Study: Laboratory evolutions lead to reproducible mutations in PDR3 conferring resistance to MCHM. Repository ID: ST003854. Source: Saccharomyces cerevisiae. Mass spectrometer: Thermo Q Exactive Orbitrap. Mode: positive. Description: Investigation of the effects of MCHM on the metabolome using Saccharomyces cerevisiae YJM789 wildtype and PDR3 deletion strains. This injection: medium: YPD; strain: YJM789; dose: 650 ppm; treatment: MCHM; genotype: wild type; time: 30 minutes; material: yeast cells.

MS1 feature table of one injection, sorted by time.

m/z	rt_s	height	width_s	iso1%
369.154	101	7.8e5	3	-
381.154	101	6.0e5	4	-
401.157	101	3.9e5	3	-
158.913	101	3.4e5	4	-
380.337	101	2.7e5	4	-
323.147	101	1.9e5	3	-
268.176	101	1.8e5	7	-
417.234	101	1.5e5	6	-
408.368	101	9.4e4	7	-
149.993	102	1.5e6	4	-
280.129	102	6.1e5	4	-
608.341	102	4.5e5	2	-
229.119	102	4.2e5	5	-
331.177	102	2.9e5	5	-
180.895	102	2.6e5	5	-
316.187	102	2.3e5	4	-
368.037	102	1.7e5	4	-
281.295	102	1.2e5	13	-
140.068	103	1.5e6	9	-
326.133	103	1.5e6	3	-
337.981	103	1.3e6	3	-
405.969	103	1.1e6	5	-
230.114	103	1.0e6	4	-
473.956	103	8.7e5	3	-
106.951	103	4.6e5	6	-
310.913	103	3.3e5	4	-
318.130	103	3.0e5	6	-
236.116	103	1.7e5	3	-
313.075	103	1.6e5	3	-
175.955	103	1.2e5	3	-
365.180	103	2.1e6	4	14
276.171	103	1.6e6	3	-
268.127	103	1.2e6	5	-
242.926	103	1.2e6	4	-
387.162	103	1.1e6	4	-
232.908	103	9.9e5	5	-
332.182	103	9.2e5	3	-
498.902	103	7.6e5	3	-
326.705	103	7.3e5	3	-
237.135	103	7.0e5	4	-
290.109	103	6.9e5	3	-
263.098	103	6.3e5	3	-
65.014	103	6.0e5	7	-
106.040	103	5.1e5	7	-
455.149	103	4.9e5	3	-
216.923	103	4.3e5	5	-
358.096	103	4.3e5	3	-
652.403	103	3.6e5	3	-
299.059	103	3.2e5	4	-
176.066	103	2.6e5	4	-
107.967	103	2.3e5	5	-
199.990	103	2.2e5	7	-
162.050	103	2.1e5	4	-
446.888	103	1.5e5	3	-
295.152	103	1.5e5	6	-
218.920	103	1.4e5	3	-
148.994	103	1.2e5	4	-
83.022	103	1.1e5	6	-
164.921	104	2.1e6	5	-
276.143	104	1.8e6	4	12
142.939	104	1.6e6	8	-
255.158	104	1.4e6	3	-
430.914	104	1.4e6	4	-
371.241	104	1.2e6	4	-
217.130	104	1.2e6	3	-
242.161	104	8.2e5	4	-
217.105	104	7.5e5	10	-
343.188	104	6.9e5	3	-
300.896	104	6.7e5	5	-
291.093	104	6.3e5	4	-
195.113	104	4.7e5	3	-
269.111	104	4.6e5	2	-
176.030	104	4.2e5	3	-
566.889	104	3.8e5	3	-
261.131	104	3.8e5	10	-
164.930	104	3.6e5	5	-
173.079	104	3.1e5	7	-
381.062	104	3.1e5	3	-
273.167	104	3.1e5	12	-
368.883	104	3.0e5	3	-
80.949	104	2.6e5	5	-
243.942	104	2.2e5	4	-
436.870	104	2.1e5	3	-
304.187	104	2.1e5	6	-
359.080	104	2.0e5	3	-
304.895	104	1.5e5	3	-
352.898	104	1.3e5	3	-
265.085	104	9.4e4	4	-
183.965	105	1.0e6	9	-
340.148	105	9.7e5	4	-
283.067	105	5.1e5	3	-
247.140	105	5.1e5	5	-
385.293	105	4.1e5	10	-
387.224	105	3.8e5	5	-
369.298	105	3.5e5	11	-
328.139	105	3.3e5	9	-
312.153	105	3.0e5	4	-
283.152	105	2.9e5	8	-
281.136	105	2.2e5	6	-
205.947	105	1.9e5	5	-
355.245	105	1.7e5	6	-
209.946	105	1.4e5	4	-
369.188	105	1.3e5	6	-
173.202	105	1.3e5	12	-
123.081	105	1.2e5	9	-
253.141	105	1.1e5	4	-
82.946	105	9.3e4	3	-
162.907	105	8.8e4	5	-
294.155	106	1.9e6	4	10
283.129	106	1.2e6	4	-
290.171	106	1.2e6	6	16
339.164	106	1.1e6	4	-
341.267	106	9.7e5	11	22
341.182	106	8.8e5	3	-
331.111	106	8.8e5	3	-
249.082	106	4.6e5	3	-
338.135	106	4.5e5	7	-
313.053	106	3.9e5	4	-
361.146	106	3.8e5	3	-
142.948	106	3.4e5	7	-
289.154	106	2.3e5	9	-
413.324	106	1.6e5	6	-
316.137	106	1.2e5	4	-
329.182	107	8.3e5	6	-
203.114	107	8.1e5	3	-
282.143	107	8.0e5	3	-
209.129	107	5.3e5	4	-
277.077	107	4.7e5	3	-
198.088	107	3.3e5	5	-
415.219	107	3.0e5	3	-
437.193	107	2.6e5	7	-
227.153	107	2.5e5	3	-
329.157	107	1.9e5	6	-
225.124	107	1.9e5	4	-
56.050	107	2.1e6	3	-
211.106	107	2.0e6	3	-
233.104	107	1.9e6	4	-
214.007	107	1.3e6	3	-
137.069	107	1.2e6	2	-
254.111	107	8.1e5	3	-
217.119	107	7.9e5	4	-
281.111	107	7.1e5	3	-
143.082	107	6.3e5	3	-
97.077	107	5.7e5	4	-
77.037	107	5.5e5	3	-
302.171	107	3.0e5	4	-
425.215	107	2.9e5	11	-
369.225	107	1.4e5	4	-
604.307	108	2.2e6	3	-
472.277	108	2.0e6	3	-
245.113	108	1.7e6	4	-
582.325	108	1.2e6	3	-
184.072	108	1.2e6	2	-
83.058	108	9.5e5	22	-
227.103	108	8.9e5	4	-
349.033	108	5.7e5	2	-
170.043	108	5.5e5	3	-
125.071	108	4.9e5	5	-
197.090	108	4.7e5	4	-
360.075	108	4.5e5	3	-
85.029	108	4.3e5	6	-
75.032	108	3.2e5	3	-
57.058	108	2.5e5	3	-
579.387	108	1.6e5	8	-
397.220	108	1.6e5	11	-
523.324	108	1.5e5	10	-
243.134	109	1.6e6	4	-
298.137	109	1.6e6	3	-
191.041	109	1.5e6	4	-
131.034	109	1.4e6	4	-
134.081	109	1.3e6	3	-
275.135	109	8.3e5	3	-
169.058	109	6.7e5	3	-
89.072	109	5.8e5	2	-
272.197	109	5.5e5	3	-
154.073	109	5.4e5	5	-
537.303	109	5.2e5	4	-
311.124	109	4.9e5	4	-
172.061	109	4.4e5	4	-
338.094	109	4.3e5	3	-
438.175	109	4.2e5	3	-
131.047	109	3.6e5	3	-
371.229	109	3.6e5	5	-
125.083	109	2.6e5	23	-
243.007	109	2.5e5	5	-
127.073	109	2.1e5	6	-
388.218	109	1.8e5	4	-
61.049	109	1.6e5	10	-
269.026	109	1.3e5	3	-
178.009	110	1.5e6	6	-
188.103	110	1.1e6	3	-
265.122	110	8.2e5	3	-
282.120	110	6.7e5	2	-
271.129	110	5.9e5	3	-
412.219	110	5.3e5	3	-
238.038	110	3.6e5	5	-
336.158	110	3.0e5	4	-
111.056	110	2.9e5	10	-
351.164	110	2.8e5	6	-
55.019	110	2.3e5	4	-
310.140	110	2.0e5	3	-
497.271	110	1.9e5	7	-
300.155	110	1.8e5	7	-
138.066	110	1.8e5	36	-
295.114	110	1.7e5	6	-
157.061	111	1.6e6	5	-
471.256	111	1.5e6	7	-
636.333	111	1.4e6	2	-
634.317	111	1.3e6	4	-
175.072	111	1.2e6	4	-
312.117	111	1.1e6	4	-
401.203	111	9.5e5	3	-
587.286	111	9.2e5	4	-
135.042	111	6.2e5	5	-
307.679	111	6.0e5	3	-
609.268	111	5.8e5	4	-
557.293	111	5.0e5	4	-
385.219	111	4.8e5	2	-
349.180	111	2.2e5	7	-
440.250	111	2.1e5	7	-
115.051	111	1.8e5	21	-
585.325	111	1.4e5	3	-
301.130	111	1.8e6	3	-
529.298	111	1.7e6	3	25
263.106	111	1.0e6	3	-
624.335	111	9.2e5	3	-
458.261	111	7.5e5	3	-
231.098	111	7.2e5	4	-
373.208	111	6.3e5	4	-
274.140	111	6.2e5	11	-
110.522	111	5.9e5	3	-
258.181	111	4.2e5	5	-
551.281	111	3.1e5	3	-
579.275	111	3.0e5	3	-
325.148	111	2.2e5	6	-
304.170	111	1.7e5	9	-
228.991	111	1.7e5	3	-
269.113	112	1.8e6	3	-
297.108	112	1.1e6	3	-
130.087	112	9.3e5	8	-
229.143	112	7.5e5	4	-
72.081	112	7.4e5	8	-
428.250	112	6.7e5	3	-
357.213	112	5.8e5	5	-
268.127	112	5.1e5	4	-
262.129	112	3.9e5	4	-
450.233	112	3.5e5	3	-
274.151	112	2.5e5	6	-
418.230	112	1.9e5	4	-
329.157	112	1.5e5	6	-
100.040	112	1.1e5	6	-
201.087	113	1.4e6	3	-
555.314	113	1.4e6	4	-
494.222	113	8.9e5	3	-
302.135	113	8.9e5	4	-
508.252	113	7.8e5	4	-
320.182	113	7.4e5	8	-
337.185	113	7.1e5	3	-
375.188	113	7.0e5	6	-
336.311	113	6.6e5	39	-
390.187	113	6.0e5	3	-
362.192	113	5.2e5	7	-
566.294	113	5.2e5	3	-
364.342	113	3.1e5	31	-
577.296	113	2.8e5	3	-
126.067	113	2.7e5	6	-
380.337	113	2.7e5	44	-
278.124	113	2.5e5	6	-
180.990	113	1.5e5	6	-
600.336	114	1.9e6	3	-
348.177	114	1.0e6	9	-
493.238	114	8.6e5	6	-
296.124	114	8.3e5	3	-
353.122	114	6.2e5	3	-
274.103	114	6.0e5	4	-
442.229	114	3.8e5	6	-
395.156	114	3.8e5	5	-
83.072	114	3.2e5	14	-
374.204	114	2.8e5	4	-
319.285	114	2.5e5	38	-
339.140	114	2.4e5	3	-
286.140	114	2.2e5	6	-
83.068	114	1.6e5	22	-
417.234	114	1.5e5	4	-
381.188	114	1.4e5	21	-
230.248	114	1.3e5	22	-
372.347	114	1.2e5	4	-
317.182	115	1.4e6	6	-
183.113	115	1.0e6	3	-
266.075	115	9.2e5	4	-
446.224	115	8.6e5	3	-
278.186	115	6.8e5	3	-
255.109	115	5.9e5	3	-
260.135	115	4.5e5	3	-
622.317	115	4.3e5	3	-
106.035	115	3.5e5	3	-
148.074	115	3.4e5	5	-
445.229	115	2.1e5	5	-
274.274	115	1.9e5	35	-
149.027	115	1.9e6	3	-
262.140	115	1.8e6	4	-
188.035	115	1.7e6	3	-
108.055	115	1.3e6	3	-
229.119	115	1.2e6	4	-
75.056	115	8.0e5	3	-
150.014	115	7.1e5	3	-
333.177	115	6.7e5	6	-
376.172	115	4.4e5	9	-
167.053	115	4.1e5	3	-
491.221	115	3.8e5	3	-
418.194	115	3.6e5	3	-
448.166	115	2.4e5	5	-
284.122	115	2.0e5	3	-
344.134	115	2.0e5	4	-
81.521	115	1.2e5	5	-
608.302	116	1.1e6	3	-
373.172	116	1.1e6	4	-
172.072	116	9.9e5	3	-
469.241	116	7.6e5	4	-
499.288	116	6.4e5	3	-
685.354	116	6.2e5	4	-
458.225	116	3.8e5	4	-
368.146	116	3.3e5	4	-
590.125	116	3.2e5	3	-
323.133	116	3.0e5	4	-
419.214	116	2.9e5	6	-
148.097	116	2.8e5	3	-
705.354	116	2.0e5	5	-
657.353	116	1.9e5	9	-
337.314	116	1.6e5	6	-
486.255	116	1.6e5	3	-
278.658	117	1.9e6	3	30
327.167	117	1.7e6	4	-
381.175	117	1.7e6	3	-
320.145	117	1.6e6	4	-
322.143	117	1.1e6	4	-
260.124	117	1.1e6	4	-
357.177	117	1.1e6	4	-
289.151	117	8.2e5	6	-
284.085	117	7.9e5	2	-
334.161	117	7.9e5	12	-
684.355	117	7.3e5	3	-
110.522	117	6.1e5	8	-
337.679	117	5.0e5	3	-
394.170	117	4.0e5	5	-
674.352	117	3.5e5	3	-
173.201	117	1.6e5	5	-
205.119	118	2.1e6	3	-
134.058	118	1.7e6	3	-
464.216	118	1.5e6	3	-
251.114	118	1.3e6	4	-
367.159	118	7.5e5	3	-
476.235	118	6.7e5	3	-
499.117	118	5.2e5	4	-
300.199	118	5.1e5	4	-
452.212	118	5.0e5	6	-
460.240	118	4.6e5	6	-
377.203	118	4.1e5	4	-
70.029	118	3.7e5	6	-
599.390	118	3.4e5	4	-
422.201	118	2.4e5	3	-
389.203	118	2.2e5	6	-
351.177	118	2.1e5	10	-
261.163	118	2.0e5	4	-
356.076	118	1.4e5	9	-
143.118	118	1.0e5	11	-
215.127	119	1.8e6	3	-
365.106	119	1.4e6	4	-
240.052	119	1.2e6	3	-
528.278	119	8.4e5	2	-
155.082	119	8.2e5	4	-
391.182	119	8.0e5	3	-
150.076	119	7.0e5	4	-
242.150	119	6.8e5	3	-
360.150	119	6.6e5	2	-
219.538	119	6.0e5	3	-
551.244	119	4.5e5	2	-
232.066	119	4.4e5	3	-
405.198	119	3.7e5	8	-
415.162	119	3.3e5	3	-
383.204	119	2.7e5	3	-
331.209	119	2.6e5	7	-
127.087	119	2.2e5	7	-
204.087	119	2.1e5	9	-
113.035	119	1.4e5	25	-
303.167	119	1.6e6	11	-
527.283	119	1.5e6	4	-
531.278	119	1.4e6	3	24
304.162	119	1.2e6	4	-
471.233	119	1.1e6	3	-
432.209	119	1.1e6	9	-
683.373	119	7.3e5	4	-
199.083	119	5.5e5	3	-
444.245	119	5.1e5	4	-
521.233	119	4.0e5	5	-
447.208	119	2.6e5	3	-
386.203	119	1.6e5	8	-
204.098	120	2.2e6	4	-
742.410	120	1.7e6	3	-
515.213	120	1.5e6	3	-
